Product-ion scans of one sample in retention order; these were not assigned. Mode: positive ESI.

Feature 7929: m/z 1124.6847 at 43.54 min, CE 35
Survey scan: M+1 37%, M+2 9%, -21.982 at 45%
1065.655 999
1066.646 892
1106.626 236
1105.612 211
994.609 75
995.693 59
1038.657 36
1095.637 36
1096.688 32

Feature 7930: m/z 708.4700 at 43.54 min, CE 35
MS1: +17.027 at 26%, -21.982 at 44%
596.447 999
595.589 91
614.544 86
690.451 65
578.600 47
522.467 31
494.477 30

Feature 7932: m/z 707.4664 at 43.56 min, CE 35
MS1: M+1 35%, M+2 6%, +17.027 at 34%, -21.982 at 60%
595.507 999
613.501 70
521.425 41
689.426 34
559.551 32

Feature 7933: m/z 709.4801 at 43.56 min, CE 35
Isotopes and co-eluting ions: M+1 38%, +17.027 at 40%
597.410 999
611.277 38

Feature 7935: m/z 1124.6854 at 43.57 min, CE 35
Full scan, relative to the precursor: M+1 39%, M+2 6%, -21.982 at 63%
1066.606 999
1065.619 544
1106.644 236
1105.666 125
995.560 64
994.565 43
1038.803 31

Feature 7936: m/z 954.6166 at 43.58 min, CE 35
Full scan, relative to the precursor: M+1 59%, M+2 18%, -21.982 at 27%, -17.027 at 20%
613.565 999
739.358 176
935.584 113
335.394 108
872.940 90
354.949 81
762.231 79
894.495 79
595.569 70
675.327 69
868.465 69
479.290 69
774.267 67
511.280 59
529.660 57
507.405 56
477.286 52
468.961 52
936.622 51
545.137 50
721.691 46
347.260 46
505.430 43
757.547 41
553.522 40
667.079 40
728.295 39
339.325 39

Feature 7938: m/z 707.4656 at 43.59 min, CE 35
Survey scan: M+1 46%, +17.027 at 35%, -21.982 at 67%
595.492 999
613.484 47

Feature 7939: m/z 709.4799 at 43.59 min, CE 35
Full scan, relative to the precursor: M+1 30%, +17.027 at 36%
597.442 999
596.693 117
611.283 40
691.461 38

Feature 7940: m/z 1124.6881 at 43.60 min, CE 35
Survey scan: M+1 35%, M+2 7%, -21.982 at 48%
1066.629 999
1065.619 522
1106.650 230
1105.734 121
995.657 64
994.695 39
1038.660 36
1096.715 35

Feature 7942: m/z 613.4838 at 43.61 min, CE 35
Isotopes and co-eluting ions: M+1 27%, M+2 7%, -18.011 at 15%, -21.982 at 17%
595.506 999
521.466 487
539.408 313
503.456 240
489.371 136
448.243 131
337.347 128
335.244 110
529.458 107
577.512 68
543.462 64
355.389 63
475.408 62
433.402 60
557.330 60
501.314 56
395.406 54
491.447 52
317.318 52
341.307 51
517.372 51
315.278 48
323.340 46
515.510 46
409.309 46
415.288 45
369.371 44
213.200 43

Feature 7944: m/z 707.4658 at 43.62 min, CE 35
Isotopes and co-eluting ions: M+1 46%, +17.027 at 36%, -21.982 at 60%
595.442 999
613.508 42
689.503 39

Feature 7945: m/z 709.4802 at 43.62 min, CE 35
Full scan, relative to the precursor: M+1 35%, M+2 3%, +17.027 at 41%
597.507 999
579.401 32

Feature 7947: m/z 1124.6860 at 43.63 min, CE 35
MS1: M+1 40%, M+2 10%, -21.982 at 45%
1065.669 999
1066.627 912
1105.697 236
1106.659 227
995.615 78
994.560 71
1095.583 39
1038.636 36
1096.739 32

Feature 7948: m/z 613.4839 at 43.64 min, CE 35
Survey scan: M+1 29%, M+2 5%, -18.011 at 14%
595.543 999
521.546 420
539.469 306
503.431 236
335.392 131
489.474 114
557.482 114
333.341 107
337.167 104
515.505 99
529.419 90
517.409 79
577.348 73
341.227 68
543.488 64
475.387 63
429.360 62
585.465 59
397.277 57
253.185 57
448.250 56
567.476 55
365.280 54
559.533 53
199.255 51
339.284 50
383.270 50
487.539 49

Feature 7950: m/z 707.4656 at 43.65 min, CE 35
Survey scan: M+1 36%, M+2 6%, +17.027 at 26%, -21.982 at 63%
595.504 999
613.601 99
675.512 47
577.522 42
521.419 34
689.460 31
535.504 30

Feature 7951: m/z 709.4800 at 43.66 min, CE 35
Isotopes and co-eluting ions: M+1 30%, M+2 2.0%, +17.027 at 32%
597.534 999
596.500 117

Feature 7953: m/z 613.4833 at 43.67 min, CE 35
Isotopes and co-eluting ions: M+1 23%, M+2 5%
595.428 999
521.487 528
539.477 348
503.481 246
489.476 116
557.340 109
335.374 106
337.258 89
355.272 85
448.329 80
241.279 78
543.436 77
475.453 76
529.444 74
577.396 62
333.254 61
515.462 59
517.464 59
571.522 56
531.511 56
477.401 55
433.444 54
281.236 51
567.388 50
323.377 50
461.393 49
325.367 48
397.378 46

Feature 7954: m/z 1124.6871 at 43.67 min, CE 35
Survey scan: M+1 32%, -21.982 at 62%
1066.592 999
1065.614 582
1106.621 276
1105.656 119
995.572 68
994.572 50
1038.678 38
1096.635 37

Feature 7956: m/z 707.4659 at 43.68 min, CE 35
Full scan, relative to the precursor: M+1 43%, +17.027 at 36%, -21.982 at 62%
595.593 999
594.970 86
613.455 55
609.336 34
577.375 32

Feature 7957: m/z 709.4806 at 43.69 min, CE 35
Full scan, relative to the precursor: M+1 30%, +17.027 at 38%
597.464 999
596.739 80
691.229 51

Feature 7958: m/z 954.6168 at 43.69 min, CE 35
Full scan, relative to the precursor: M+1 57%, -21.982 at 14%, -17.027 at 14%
613.493 999
595.497 137
333.335 114
936.615 80
335.401 78
439.110 59
660.099 51
505.529 51
697.226 50
657.327 49
365.368 48
521.211 47
351.251 46
872.058 46
807.256 44
745.592 41
503.859 39
742.396 38
699.782 37
405.000 36
529.648 36
456.463 34
594.518 34
886.248 32
528.992 30

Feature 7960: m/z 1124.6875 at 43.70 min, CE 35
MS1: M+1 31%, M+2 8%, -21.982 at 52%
1065.666 999
1066.623 987
1106.646 268
1105.701 246
994.624 79
995.599 73
1038.690 42
1096.667 42
1095.661 40
1037.646 34

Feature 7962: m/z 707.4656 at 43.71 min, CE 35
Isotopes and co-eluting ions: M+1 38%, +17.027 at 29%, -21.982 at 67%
595.595 999
594.964 218
613.506 168
689.285 112
675.579 108
521.274 103
513.293 87
609.261 81
559.430 64
539.595 64
615.367 57
369.393 45
447.508 40
237.297 37
385.341 36
352.428 36
579.177 33
457.550 32
211.224 31

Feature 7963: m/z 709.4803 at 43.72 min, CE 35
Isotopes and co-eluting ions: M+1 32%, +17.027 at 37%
597.428 999

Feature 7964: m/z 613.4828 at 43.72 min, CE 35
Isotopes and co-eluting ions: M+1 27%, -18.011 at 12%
595.395 999
521.396 452
539.483 286
503.499 219
337.381 94
335.343 92
489.426 82
577.519 76
531.391 75
543.473 72
529.364 72
557.484 71
333.272 65
448.088 56
517.441 47
515.333 47
401.424 47
383.354 44
355.287 43
397.262 43
259.275 41
461.321 41
261.328 41
491.460 39
341.370 38
559.694 38
421.471 38
331.329 37

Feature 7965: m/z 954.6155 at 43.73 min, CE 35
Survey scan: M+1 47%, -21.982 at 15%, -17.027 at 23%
613.489 999
595.523 136
872.526 113
873.671 55
335.271 53
675.549 45
395.421 39
937.741 37
774.771 36
807.148 35

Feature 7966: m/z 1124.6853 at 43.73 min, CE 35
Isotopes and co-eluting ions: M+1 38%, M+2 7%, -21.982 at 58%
1066.651 999
1065.685 894
1106.627 220
1105.664 194
995.652 77
994.564 65
1038.630 47
1096.658 39
1095.617 38
1037.642 32

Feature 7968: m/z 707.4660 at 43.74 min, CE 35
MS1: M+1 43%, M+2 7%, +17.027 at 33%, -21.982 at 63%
595.485 999
613.314 57

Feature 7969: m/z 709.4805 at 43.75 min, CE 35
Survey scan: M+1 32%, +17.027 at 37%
597.448 999

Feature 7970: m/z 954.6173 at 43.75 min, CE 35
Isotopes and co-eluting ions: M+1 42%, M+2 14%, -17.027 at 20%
613.486 999
825.407 192
595.513 167
936.095 124
335.146 64
521.338 49
829.388 46
775.380 43
600.356 40
333.352 39
393.371 37
529.617 36
497.396 32
347.339 31

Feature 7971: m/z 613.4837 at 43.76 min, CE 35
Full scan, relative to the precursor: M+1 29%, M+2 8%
595.436 999
521.338 474
539.472 257
503.495 195
577.546 128
337.254 126
489.385 117
543.426 97
557.506 85
383.375 84
517.461 81
448.311 80
559.450 72
475.378 67
451.527 65
555.529 60
463.510 59
529.419 58
571.622 55
361.216 51
511.419 51
531.368 50
241.219 48
491.373 48
323.311 46
309.322 46
283.190 45
461.253 43

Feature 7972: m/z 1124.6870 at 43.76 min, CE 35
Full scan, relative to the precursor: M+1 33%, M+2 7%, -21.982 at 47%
1066.646 999
1065.603 719
1106.619 247
1105.658 169
995.587 77
994.568 49
1096.634 38
1038.712 34

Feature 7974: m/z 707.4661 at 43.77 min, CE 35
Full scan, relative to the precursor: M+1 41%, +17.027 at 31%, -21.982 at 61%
595.544 999
689.496 32

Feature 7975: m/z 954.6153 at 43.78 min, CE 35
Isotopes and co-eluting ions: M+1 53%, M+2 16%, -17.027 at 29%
613.483 999
503.677 147
595.387 124
531.674 63
757.343 41
543.171 40
809.938 35
917.753 34
797.905 34
377.418 33
539.441 32
659.266 32

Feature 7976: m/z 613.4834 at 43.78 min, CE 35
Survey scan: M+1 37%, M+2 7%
595.466 999
521.424 543
539.391 306
503.432 218
557.482 105
577.439 103
489.411 99
335.303 97
543.414 85
529.425 78
448.214 76
337.277 76
515.464 71
475.422 71
451.412 66
517.369 63
383.303 57
531.457 54
227.144 51
341.314 51
379.361 50
241.240 48
323.308 47
555.433 46
333.224 46
299.287 44
485.543 44
477.354 44

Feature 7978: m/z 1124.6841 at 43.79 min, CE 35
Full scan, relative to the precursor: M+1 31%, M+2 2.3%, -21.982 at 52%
1065.652 999
1066.623 853
1105.658 233
1106.622 213
994.574 68
995.634 62
1037.661 37
1095.583 33
1096.581 32
1038.698 30

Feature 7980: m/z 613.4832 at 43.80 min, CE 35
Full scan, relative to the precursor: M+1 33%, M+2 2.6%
595.451 999
521.462 594
539.537 301
503.420 247
337.276 106
489.370 101
335.344 79
517.466 79
557.431 71
577.394 70
529.248 69
543.410 68
447.441 67
369.316 62
475.340 61
241.154 60
333.175 55
559.441 53
448.353 49
397.385 42
299.334 41
355.308 41
501.441 40
505.336 39
341.373 39
423.450 39
405.322 39
487.293 38

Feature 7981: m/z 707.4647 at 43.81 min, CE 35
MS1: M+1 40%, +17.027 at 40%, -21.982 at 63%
595.506 999
613.518 71
689.408 43
521.431 31
541.590 30

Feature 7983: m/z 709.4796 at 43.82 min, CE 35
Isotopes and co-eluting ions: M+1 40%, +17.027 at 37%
597.560 999
596.724 143
691.294 53

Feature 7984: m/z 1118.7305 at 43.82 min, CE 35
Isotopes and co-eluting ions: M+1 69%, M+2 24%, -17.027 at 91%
730.355 999
1091.135 808
736.884 779
1008.245 758
962.454 705
904.451 615
910.752 570
900.952 548
1091.899 517
1021.842 482
891.295 480
971.792 370
584.311 329
924.674 317
1075.637 305
1024.077 262
982.696 236
896.462 219
899.821 195
333.182 155

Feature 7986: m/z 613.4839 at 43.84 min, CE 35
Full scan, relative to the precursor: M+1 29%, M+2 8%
595.436 999
521.470 476
539.463 371
503.387 274
489.378 179
335.332 138
529.515 129
337.296 105
543.419 98
557.425 92
515.495 87
517.435 87
531.346 80
383.300 73
577.453 72
475.344 71
241.295 67
405.455 66
355.320 66
487.467 54
333.341 53
429.397 51
187.125 49
559.437 48
327.403 48
393.440 48
493.339 45
501.521 45

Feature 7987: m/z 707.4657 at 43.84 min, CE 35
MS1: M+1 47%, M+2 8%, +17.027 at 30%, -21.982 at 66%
595.483 999
613.526 49

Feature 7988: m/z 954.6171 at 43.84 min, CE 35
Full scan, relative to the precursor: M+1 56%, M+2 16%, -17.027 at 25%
613.513 999
595.304 85
791.526 63
936.954 56
473.265 51
757.352 49
406.932 46
767.557 41
339.186 40
499.591 36

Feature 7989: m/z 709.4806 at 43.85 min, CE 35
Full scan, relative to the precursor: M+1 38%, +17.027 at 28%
597.514 999
596.911 181

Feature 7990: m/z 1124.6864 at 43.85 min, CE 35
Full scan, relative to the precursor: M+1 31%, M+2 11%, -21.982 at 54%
1066.640 999
1065.687 675
1106.649 252
1105.623 146
995.605 66
994.562 51
1096.618 37
1038.618 31

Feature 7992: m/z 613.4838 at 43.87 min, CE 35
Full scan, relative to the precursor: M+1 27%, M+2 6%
595.429 999
521.389 396
503.410 220
539.509 214
337.399 105
335.225 101
557.531 93
529.355 87
543.390 83
489.399 72
333.333 61
577.400 59
501.491 57
491.443 54
517.437 53
531.484 47
448.274 46
355.290 44
315.359 43
451.367 43
475.245 42
317.329 42
567.522 41
397.356 40
401.293 39
571.369 39
283.265 38
387.390 37

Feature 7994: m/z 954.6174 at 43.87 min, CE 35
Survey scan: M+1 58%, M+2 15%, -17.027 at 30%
613.459 999
595.461 174
335.375 107
333.271 73
757.660 60
825.393 42
807.898 37
829.471 31

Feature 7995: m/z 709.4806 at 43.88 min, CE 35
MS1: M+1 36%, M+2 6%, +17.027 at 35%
597.558 999
596.833 189
595.699 35

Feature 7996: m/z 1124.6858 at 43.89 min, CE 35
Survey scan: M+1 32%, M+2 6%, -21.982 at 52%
1066.652 999
1065.674 603
1106.633 227
1105.636 132
995.527 55
994.565 42
1038.678 34
1096.766 33

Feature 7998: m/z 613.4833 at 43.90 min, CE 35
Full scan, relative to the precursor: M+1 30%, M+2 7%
595.460 999
521.453 461
539.418 258
503.420 239
517.415 136
489.348 134
557.546 109
335.371 105
337.361 105
543.332 81
529.478 77
577.455 73
475.489 69
491.328 69
355.328 64
333.328 62
241.259 54
511.352 54
477.483 53
411.331 52
515.504 52
433.431 51
531.358 51
525.362 50
387.376 46
423.486 45
313.345 45
351.305 44

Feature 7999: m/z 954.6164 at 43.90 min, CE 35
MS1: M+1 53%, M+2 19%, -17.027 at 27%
613.368 999
757.314 96
595.548 72
659.278 66
539.299 65
461.228 62
656.120 52
799.408 51
543.433 45
739.105 39
679.558 35
789.170 34
473.376 31

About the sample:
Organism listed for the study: Brassica oleracea var. capitata
Mass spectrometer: LTQ-FT (Thermo Fisher Scientific)
Sample: cultivar: Kinkei201gou; organism: Brassica oleracea var. capitata; tissue: leaf
Title: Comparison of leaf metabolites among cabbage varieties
